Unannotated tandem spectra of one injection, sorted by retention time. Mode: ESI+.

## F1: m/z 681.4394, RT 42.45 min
dominant (over 20%):
347.224 547.021 553.527 592.576 596.523 609.038 620.378 623.695 646.483 663.667

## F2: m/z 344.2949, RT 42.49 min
dominant (over 20%):
254.311 327.202 329.288
intermediate (5 to 20%):
281.267
minor (up to 5%):
175.142 244.194 291.213 297.349 299.332 314.171

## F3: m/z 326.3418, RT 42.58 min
dominant (over 20%):
132.141 251.088 284.307 308.374 318.129
intermediate (5 to 20%):
125.131 154.099 215.244 244.256 263.057

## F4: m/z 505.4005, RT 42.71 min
dominant (over 20%):
445.464 487.483 497.105
intermediate (5 to 20%):
123.080 333.335 351.397 446.424 447.444 449.367 488.430

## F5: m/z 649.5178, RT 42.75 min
dominant (over 20%):
167.115 211.120 213.039 265.178 267.203 293.336 589.641 591.642 593.482 631.677

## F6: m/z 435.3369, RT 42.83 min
dominant (over 20%):
127.073 128.082 141.161 142.150 275.165 276.137 277.132 291.215 377.358 417.380

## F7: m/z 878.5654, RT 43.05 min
dominant (over 20%):
286.962 860.634
intermediate (5 to 20%):
422.362 575.134 636.429 693.726 791.496 793.861 818.698 819.743

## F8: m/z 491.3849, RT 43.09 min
dominant (over 20%):
446.520 473.521
intermediate (5 to 20%):
403.339 445.534 459.829 483.091
minor (up to 5%):
265.207 381.431 421.394 432.356

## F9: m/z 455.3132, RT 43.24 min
dominant (over 20%):
315.212 437.453 438.497
intermediate (5 to 20%):
183.193 189.194 329.262 371.365 395.367 410.345 443.119

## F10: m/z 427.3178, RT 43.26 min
dominant (over 20%):
269.148 409.436
intermediate (5 to 20%):
128.940 185.092 217.109 287.360 297.291 315.313 343.328 410.503

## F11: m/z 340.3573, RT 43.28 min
dominant (over 20%):
99.100 198.200 295.328 298.340 322.310 323.375
intermediate (5 to 20%):
126.919 153.161 240.292 299.212

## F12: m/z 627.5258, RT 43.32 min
dominant (over 20%):
339.326 340.324 341.336
intermediate (5 to 20%):
269.286 609.940
minor (up to 5%):
203.132 204.141 270.276 271.232 609.025

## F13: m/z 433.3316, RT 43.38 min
dominant (over 20%):
85.072 127.051 141.029 148.944 275.107 289.140
intermediate (5 to 20%):
99.067 293.166 307.205 415.451

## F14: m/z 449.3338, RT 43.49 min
dominant (over 20%):
141.000 142.084 290.147 291.214 307.280 308.186 309.289 431.455
intermediate (5 to 20%):
289.013 329.327

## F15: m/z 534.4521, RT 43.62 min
dominant (over 20%):
516.595 517.547
intermediate (5 to 20%):
371.262 404.341 422.262 448.832 478.200 498.492 500.666 525.524

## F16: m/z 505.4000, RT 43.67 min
dominant (over 20%):
487.500
intermediate (5 to 20%):
193.109 375.290 445.526 449.463 458.829 463.406 486.671 488.335 497.362

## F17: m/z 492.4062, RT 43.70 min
dominant (over 20%):
448.433
intermediate (5 to 20%):
437.391 447.485 475.469
minor (up to 5%):
433.411

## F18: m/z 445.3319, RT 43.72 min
dominant (over 20%):
139.095 141.084 287.148 289.149 307.228 389.290 427.467 429.144
intermediate (5 to 20%):
305.196 436.911

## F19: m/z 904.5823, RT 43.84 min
dominant (over 20%):
287.024 625.506 626.647 627.625 645.584 647.861 886.698 887.960
intermediate (5 to 20%):
373.251 401.353

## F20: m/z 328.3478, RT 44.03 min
dominant (over 20%):
268.276
intermediate (5 to 20%):
229.130 243.236 252.066 252.841 256.285 298.274 301.321 310.259 311.302

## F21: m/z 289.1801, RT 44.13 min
dominant (over 20%):
88.117 106.115 107.125 187.199 215.187 228.181 229.135 243.264 271.202 272.247

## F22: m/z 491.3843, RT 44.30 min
dominant (over 20%):
123.123 195.174 363.257 431.446 433.494 435.216 445.540 446.473 447.216 463.681

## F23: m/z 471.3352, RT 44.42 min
dominant (over 20%):
329.168 330.277 331.196 453.426
intermediate (5 to 20%):
215.075 270.288 411.303 415.282 454.464
minor (up to 5%):
462.460

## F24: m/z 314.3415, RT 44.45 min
dominant (over 20%):
269.150 272.202 297.261
intermediate (5 to 20%):
101.139 135.008 154.910 184.173 245.139 259.712 278.214

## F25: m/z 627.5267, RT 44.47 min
dominant (over 20%):
314.359 340.423 341.352 609.615
intermediate (5 to 20%):
469.489 515.657 553.561 567.516 610.417
minor (up to 5%):
269.246

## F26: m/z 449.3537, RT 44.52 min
dominant (over 20%):
85.073 99.077 141.090 142.086 289.164 290.181 291.163 308.195 309.187 431.467

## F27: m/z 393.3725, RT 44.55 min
dominant (over 20%):
95.085 97.101 109.101 111.117 123.117 137.133 151.148 183.138 375.362 393.377

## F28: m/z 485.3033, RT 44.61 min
dominant (over 20%):
450.538 466.550 467.477 468.562
intermediate (5 to 20%):
297.309 400.057 427.380 429.464 441.728 476.664

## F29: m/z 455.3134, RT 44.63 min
dominant (over 20%):
437.450 438.434
intermediate (5 to 20%):
175.165 192.020 325.251 395.289 397.233 419.429 423.358 447.033

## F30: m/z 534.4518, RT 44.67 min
dominant (over 20%):
516.445 517.538
intermediate (5 to 20%):
447.451 475.785 489.500 490.526 499.422 500.414 525.706 528.932

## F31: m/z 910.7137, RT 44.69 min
dominant (over 20%):
648.769 649.655 650.738 651.553 823.740 825.739 826.672
intermediate (5 to 20%):
653.512 828.671 851.583

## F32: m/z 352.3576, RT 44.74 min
dominant (over 20%):
184.133 198.188 212.180 226.133 240.269 254.271 268.251 282.210 303.265 321.321

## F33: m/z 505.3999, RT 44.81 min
dominant (over 20%):
487.548
intermediate (5 to 20%):
307.191 308.125 441.466 445.258 447.495 459.463 460.723 463.349 496.905

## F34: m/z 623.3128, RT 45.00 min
dominant (over 20%):
267.240 322.049 606.284
intermediate (5 to 20%):
249.256 604.763 615.027
minor (up to 5%):
284.310 563.752 565.786 567.427

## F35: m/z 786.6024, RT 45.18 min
dominant (over 20%):
184.018 601.646
intermediate (5 to 20%):
599.856 600.660
minor (up to 5%):
185.079 688.638 727.660 744.689 768.682 769.786

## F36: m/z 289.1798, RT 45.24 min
dominant (over 20%):
106.138 107.127 129.012 149.104 231.135 245.178 271.183
intermediate (5 to 20%):
114.088 233.071 261.272

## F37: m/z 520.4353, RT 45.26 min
dominant (over 20%):
264.142 447.370 502.455 503.496
minor (up to 5%):
362.275 397.396 406.776 462.463 484.485 511.719

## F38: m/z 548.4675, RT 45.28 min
dominant (over 20%):
493.355 530.484 531.500
intermediate (5 to 20%):
264.294 348.353 464.505 474.229 488.487 512.574 539.951

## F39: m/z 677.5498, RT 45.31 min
dominant (over 20%):
184.073 185.077
intermediate (5 to 20%):
186.078

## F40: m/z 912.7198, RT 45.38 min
dominant (over 20%):
561.753 572.546 630.384 652.686 826.548 827.721 828.696 894.846 895.702 901.229

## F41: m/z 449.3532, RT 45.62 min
dominant (over 20%):
85.079 99.083 141.060 142.092 289.115 290.197 291.200 308.264 309.248
intermediate (5 to 20%):
143.157

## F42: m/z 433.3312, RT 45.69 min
dominant (over 20%):
85.033 127.005 141.147 148.926 275.120 289.074 415.332
intermediate (5 to 20%):
99.087 293.140 307.271

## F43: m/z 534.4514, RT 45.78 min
dominant (over 20%):
447.487 515.524 516.547 517.443
intermediate (5 to 20%):
267.267 459.501 476.393 478.373 489.535 499.393

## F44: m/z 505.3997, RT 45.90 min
dominant (over 20%):
447.459 460.417 487.578 488.371
intermediate (5 to 20%):
295.821 416.507 432.268 435.366 449.485 461.526

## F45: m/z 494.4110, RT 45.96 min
dominant (over 20%):
448.414 449.381
intermediate (5 to 20%):
476.431 477.453
minor (up to 5%):
298.182

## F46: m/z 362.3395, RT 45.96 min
dominant (over 20%):
362.341
minor (up to 5%):
141.015 162.122 162.138 192.028 196.189 221.038 248.939 300.071 314.825

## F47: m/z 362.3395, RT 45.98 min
dominant (over 20%):
122.988 137.067 177.143 257.207 270.164 277.076 302.275 307.226 316.098 345.348

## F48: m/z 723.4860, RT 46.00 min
dominant (over 20%):
184.087 538.702 599.583 625.711 663.524 664.624 665.623 704.820 705.773 706.652

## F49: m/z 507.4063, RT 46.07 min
dominant (over 20%):
451.360 489.454
intermediate (5 to 20%):
132.124 225.012 271.137 447.415 448.424 462.502 477.464 490.540

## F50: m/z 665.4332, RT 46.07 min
dominant (over 20%):
497.243 535.297 591.359 647.422
intermediate (5 to 20%):
184.074 479.236 495.268 553.308 609.374
minor (up to 5%):
207.137

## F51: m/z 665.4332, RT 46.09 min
dominant (over 20%):
609.404 647.504
intermediate (5 to 20%):
591.423
minor (up to 5%):
553.426

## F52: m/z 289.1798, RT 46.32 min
dominant (over 20%):
87.954 106.117 107.075 135.027 227.248 271.199
intermediate (5 to 20%):
105.010 229.220 246.772 269.330

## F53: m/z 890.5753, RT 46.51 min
dominant (over 20%):
707.694 803.666 808.885 813.869 816.686 831.858 832.643 872.831
intermediate (5 to 20%):
606.445 864.227

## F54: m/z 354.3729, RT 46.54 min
dominant (over 20%):
103.069 151.175 175.109 256.286 337.352
intermediate (5 to 20%):
164.121 172.194 191.239 235.230 295.339

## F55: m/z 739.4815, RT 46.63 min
dominant (over 20%):
680.582 721.752
intermediate (5 to 20%):
503.520 598.753 641.831 667.857 679.770 681.620 693.606
minor (up to 5%):
615.530

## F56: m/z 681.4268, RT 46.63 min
dominant (over 20%):
457.178 481.214 513.240 535.297 537.276 569.301 591.360
intermediate (5 to 20%):
425.152 439.203 647.422

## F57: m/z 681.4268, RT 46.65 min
dominant (over 20%):
625.406
intermediate (5 to 20%):
569.342 647.495
minor (up to 5%):
591.510

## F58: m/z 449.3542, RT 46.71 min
dominant (over 20%):
85.054 99.129 141.032 142.061 289.196 290.163 291.139 308.254 309.206 431.389

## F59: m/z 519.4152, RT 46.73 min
dominant (over 20%):
463.307 501.459
intermediate (5 to 20%):
407.285 419.340 461.373 474.500 483.582 502.448 510.986
minor (up to 5%):
151.120

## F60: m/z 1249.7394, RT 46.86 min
dominant (over 20%):
884.741 1046.787
intermediate (5 to 20%):
885.731
minor (up to 5%):
730.401 1047.828

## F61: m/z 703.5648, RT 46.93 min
dominant (over 20%):
184.005 184.985
intermediate (5 to 20%):
186.029 685.659

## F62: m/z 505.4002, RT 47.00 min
dominant (over 20%):
445.293 487.528
intermediate (5 to 20%):
193.117 265.276 269.223 359.330 460.527 467.507 488.490 497.053

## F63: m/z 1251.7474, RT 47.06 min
dominant (over 20%):
884.829 885.765 886.858 1047.860 1048.829
intermediate (5 to 20%):
1046.895
minor (up to 5%):
731.370

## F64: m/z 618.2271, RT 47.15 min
dominant (over 20%):
557.609 559.669 599.670 600.549
intermediate (5 to 20%):
542.604 544.717 547.577 558.579 583.225 601.423

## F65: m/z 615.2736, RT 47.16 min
dominant (over 20%):
239.192 341.978 597.673 598.317
intermediate (5 to 20%):
240.219 241.255 340.052 341.103 596.744
minor (up to 5%):
557.436

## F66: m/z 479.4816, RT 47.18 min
dominant (over 20%):
109.064 111.055 123.096 125.026 137.052 151.086 165.096 179.090 193.236 461.534

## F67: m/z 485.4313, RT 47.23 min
dominant (over 20%):
427.488 429.341 467.490 468.481
intermediate (5 to 20%):
191.145 293.331 430.361 449.536 450.519 466.545

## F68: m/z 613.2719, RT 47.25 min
dominant (over 20%):
239.254 340.070 596.200
minor (up to 5%):
221.194 593.842 594.671

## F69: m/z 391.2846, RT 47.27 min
dominant (over 20%):
113.106 148.995 166.986 279.162
intermediate (5 to 20%):
261.118 373.462
minor (up to 5%):
166.137

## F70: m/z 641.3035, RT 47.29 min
dominant (over 20%):
341.324 354.435 355.309 517.570 538.682 583.433 585.403 596.541 623.549 624.665

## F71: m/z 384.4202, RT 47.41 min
dominant (over 20%):
212.207
intermediate (5 to 20%):
113.110 156.143 216.277 328.397
minor (up to 5%):
131.109 213.167 300.340 309.338 326.366

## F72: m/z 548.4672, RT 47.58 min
dominant (over 20%):
488.708 493.108 530.414 531.574
intermediate (5 to 20%):
346.146 461.491 503.364 512.557 537.463 540.153

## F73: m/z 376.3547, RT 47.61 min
dominant (over 20%):
165.163 193.143 215.188 219.187 263.315 264.331 302.235 334.316 341.361 359.410

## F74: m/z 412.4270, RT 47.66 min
dominant (over 20%):
189.016 301.141
intermediate (5 to 20%):
171.005 394.403
minor (up to 5%):
95.085 97.101 109.101 111.117 326.343 338.379

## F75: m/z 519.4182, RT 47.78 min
dominant (over 20%):
501.522
intermediate (5 to 20%):
311.281 420.273 459.477 461.457 463.483 473.716 500.829 502.473 511.025

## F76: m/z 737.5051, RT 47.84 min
dominant (over 20%):
184.032 552.648 596.708 639.612 678.706 719.824
intermediate (5 to 20%):
553.602 595.677 614.030 679.743

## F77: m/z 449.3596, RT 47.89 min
dominant (over 20%):
85.077 99.122 141.029 142.075 289.143 290.179 291.168 308.201 309.344 431.485

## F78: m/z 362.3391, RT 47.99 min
dominant (over 20%):
234.229 290.172 307.087 344.339 345.261
intermediate (5 to 20%):
222.108 263.331 265.257 318.392 343.338

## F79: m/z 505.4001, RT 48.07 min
dominant (over 20%):
448.454 449.443 487.497
intermediate (5 to 20%):
132.092 392.295 430.485 445.492 447.475 488.466 497.122

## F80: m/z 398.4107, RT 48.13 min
dominant (over 20%):
199.100 299.205 342.411 381.454
intermediate (5 to 20%):
156.182 157.083 340.329 354.388 355.371 386.137

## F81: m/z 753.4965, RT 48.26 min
dominant (over 20%):
184.015 365.302 393.395 612.716 680.487 693.461 694.674 695.633 706.534 735.639

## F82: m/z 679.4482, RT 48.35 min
dominant (over 20%):
184.073 511.261 567.324
intermediate (5 to 20%):
185.077 439.203 495.266 623.386
minor (up to 5%):
455.198 549.312 551.329

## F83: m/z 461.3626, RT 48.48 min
dominant (over 20%):
85.059 99.048 141.057 155.076 289.133 303.132 307.214 321.200
intermediate (5 to 20%):
113.056 148.954

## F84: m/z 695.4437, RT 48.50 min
dominant (over 20%):
221.154 363.172 419.235 535.297 583.319 591.360 639.380 647.422
intermediate (5 to 20%):
475.298 509.245

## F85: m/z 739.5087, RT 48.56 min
dominant (over 20%):
184.016 679.546 680.648 722.565
intermediate (5 to 20%):
552.694 598.751 647.855 695.567 709.740 721.821

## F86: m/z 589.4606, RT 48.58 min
dominant (over 20%):
529.512 531.448 571.581
intermediate (5 to 20%):
279.294 501.666 513.406 515.405 545.502 557.493 572.535

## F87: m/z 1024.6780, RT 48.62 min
dominant (over 20%):
520.643 862.757 1006.903
intermediate (5 to 20%):
538.567 682.877 844.798
minor (up to 5%):
264.286 502.737 700.166 937.854

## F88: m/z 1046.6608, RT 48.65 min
dominant (over 20%):
884.762 885.752

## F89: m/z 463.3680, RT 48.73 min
dominant (over 20%):
141.144 142.101 155.067 156.152 290.190 291.155 304.295 305.257 351.209 446.314

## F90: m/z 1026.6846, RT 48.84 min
dominant (over 20%):
522.585 1008.774
intermediate (5 to 20%):
498.425 520.684 521.465 539.714 846.834 864.837 1009.454 1026.685

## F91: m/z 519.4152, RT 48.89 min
dominant (over 20%):
501.662
intermediate (5 to 20%):
357.396 395.667 432.529 461.464 473.445 474.513 483.660 500.563 502.561

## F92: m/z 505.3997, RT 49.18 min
dominant (over 20%):
265.238 445.420 447.508 469.460 477.658 488.746 496.930
intermediate (5 to 20%):
191.101 459.470 460.471

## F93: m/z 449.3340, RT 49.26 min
dominant (over 20%):
142.131 290.221 291.225 309.276 431.472
intermediate (5 to 20%):
85.074 143.119 150.052 289.270 308.168

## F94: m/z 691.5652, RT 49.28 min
dominant (over 20%):
184.005 184.986
intermediate (5 to 20%):
185.990 673.821
minor (up to 5%):
567.636 627.749 633.803 635.573 673.188 674.736

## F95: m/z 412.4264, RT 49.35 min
dominant (over 20%):
300.374 301.246
intermediate (5 to 20%):
130.100 171.176 258.207 342.364 356.413 370.784
minor (up to 5%):
248.018 268.289

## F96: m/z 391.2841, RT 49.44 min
dominant (over 20%):
113.073 148.984 167.002 279.163
intermediate (5 to 20%):
71.018 261.041 373.432

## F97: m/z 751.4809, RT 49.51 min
dominant (over 20%):
146.982 184.073 567.438 568.442 647.422
intermediate (5 to 20%):
545.456 546.458 692.431
minor (up to 5%):
185.076 691.427

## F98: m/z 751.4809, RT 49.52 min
dominant (over 20%):
610.478 647.484 692.601 705.533
intermediate (5 to 20%):
568.649 691.591 704.561 733.746
minor (up to 5%):
567.889 627.668

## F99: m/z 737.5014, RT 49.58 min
dominant (over 20%):
184.073 639.440
intermediate (5 to 20%):
185.076 299.142 327.174 345.184 605.377 661.438
minor (up to 5%):
549.313 552.507

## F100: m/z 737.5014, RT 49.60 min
dominant (over 20%):
552.566 639.496 679.547
intermediate (5 to 20%):
184.017 481.315 678.925
minor (up to 5%):
551.702 596.622 677.660 719.654

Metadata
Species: Homo sapiens
Acquired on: LTQ Orbitrap Velos
Preparation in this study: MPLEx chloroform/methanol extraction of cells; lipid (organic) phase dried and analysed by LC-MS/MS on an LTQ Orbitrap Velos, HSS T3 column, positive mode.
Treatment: icMERS-CoV infection
Material: primary lung fibroblasts
Method: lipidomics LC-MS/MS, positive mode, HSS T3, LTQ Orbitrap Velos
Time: 0 h
Dataset: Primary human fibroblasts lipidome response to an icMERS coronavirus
